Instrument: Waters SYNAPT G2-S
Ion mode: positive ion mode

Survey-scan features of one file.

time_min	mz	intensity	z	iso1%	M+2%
6.88	203.107	1.5e3	-	-	-
6.88	425.214	1.5e3	-	-	-
6.88	375.215	9.9e2	-	-	-
6.88	537.266	8.7e2	-	-	-
6.88	126.972	6.4e2	-	-	-
6.94	323.183	3.2e3	-	-	-
6.94	354.134	2.8e3	-	-	-
6.94	135.117	2.7e3	-	-	-
6.94	339.268	2.6e3	-	-	-
6.94	457.182	2.2e3	-	-	-
6.94	207.174	2.1e3	-	-	-
6.94	391.209	1.7e3	-	-	-
6.94	463.192	1.5e3	-	-	-
6.94	377.229	1.5e3	-	-	-
6.94	521.271	1.4e3	-	-	-
6.94	287.163	9.1e2	-	-	-
7.02	415.193	3.1e3	-	-	-
7.02	344.188	3.0e3	-	-	-
7.02	251.201	2.6e3	-	-	-
7.02	309.205	1.8e3	-	-	-
7.02	541.295	9.8e2	-	-	-
7.02	335.222	9.5e2	-	-	-
7.02	463.231	8.3e2	-	-	-
7.08	455.224	2.3e3	-	-	-
7.08	507.218	1.8e3	-	-	-
7.08	291.157	1.6e3	-	-	-
7.08	324.156	8.5e2	-	-	-
7.08	343.189	8.3e2	-	-	-
7.08	345.206	5.3e2	-	-	-
7.16	325.162	2.5e3	-	-	-
7.22	163.149	3.0e3	-	-	-
7.22	483.252	3.0e3	-	-	-
7.22	303.232	1.7e3	-	-	-
7.22	140.068	1.6e3	-	-	-
7.22	533.311	1.4e3	-	-	-
7.22	469.241	1.2e3	-	-	-
7.22	493.239	7.4e2	-	-	-
7.22	509.232	7.1e2	-	-	-
7.22	371.164	7.1e2	-	-	-
7.22	331.151	5.8e2	-	-	-
7.22	162.112	5.4e2	-	-	-
7.28	413.266	2.9e3	1	32	-
7.28	471.256	6.7e2	-	-	-
7.28	243.137	4.9e2	-	-	-
7.28	190.933	4.3e2	-	-	-
7.36	153.070	2.4e3	-	-	-
7.36	152.063	2.1e3	-	-	-
7.36	419.241	1.1e3	-	-	-
7.36	509.238	9.5e2	-	-	-
7.36	383.166	9.2e2	-	-	-
7.36	439.230	9.1e2	-	-	-
7.36	293.212	6.9e2	-	-	-
7.36	308.208	6.4e2	-	-	-
7.41	591.313	2.8e3	-	-	-
7.41	495.253	9.6e2	-	-	-
7.41	317.172	6.6e2	-	-	-
7.41	515.225	5.9e2	-	-	-
7.41	513.206	5.7e2	-	-	-
7.41	299.202	5.6e2	-	-	-
7.41	277.178	3.8e2	-	-	-
7.49	479.267	1.3e3	-	-	-
7.49	441.185	1.1e3	-	-	-
7.49	559.245	5.0e2	-	-	-
7.49	181.073	4.9e2	-	-	-
7.55	464.281	1.2e3	1	49	-
7.55	149.024	7.2e2	-	-	-
7.55	427.207	4.9e2	-	-	-
7.55	110.009	2.0e2	-	-	-
7.55	231.140	1.7e2	-	-	-
7.63	287.201	2.6e3	-	-	-
7.63	537.300	2.3e3	-	-	-
7.63	515.282	1.3e3	-	-	-
7.63	140.995	5.3e2	-	-	-
7.63	433.185	4.9e2	-	-	-
7.63	497.267	3.7e2	-	-	-
7.63	504.276	3.3e2	-	-	-
7.63	257.191	2.5e2	-	-	-
7.69	423.235	3.5e2	-	-	-
7.69	280.097	2.8e2	-	-	-
7.69	112.967	2.7e2	-	-	-
7.69	257.135	2.4e2	-	-	-
7.75	491.259	2.5e3	1	36	-
7.75	447.233	1.9e3	-	-	-
7.75	207.177	3.7e2	-	-	-
7.82	350.254	1.9e3	-	-	-
7.82	443.200	1.2e3	-	-	-
7.82	101.012	2.4e2	-	-	-
7.82	140.963	2.3e2	-	-	-
7.82	146.981	1.7e2	-	-	-
7.88	379.247	3.8e2	-	-	-
7.88	233.076	3.2e2	-	-	-
7.88	182.960	2.8e2	-	-	-
7.96	141.984	2.6e3	-	-	-
7.96	143.959	7.3e2	-	-	-
7.96	101.965	3.4e2	-	-	-
7.96	195.088	2.6e2	-	-	-
7.96	174.085	1.7e2	-	-	-
8.02	215.890	3.9e2	-	-	-
8.02	245.102	2.4e2	-	-	-
8.02	141.066	2.1e2	-	-	-
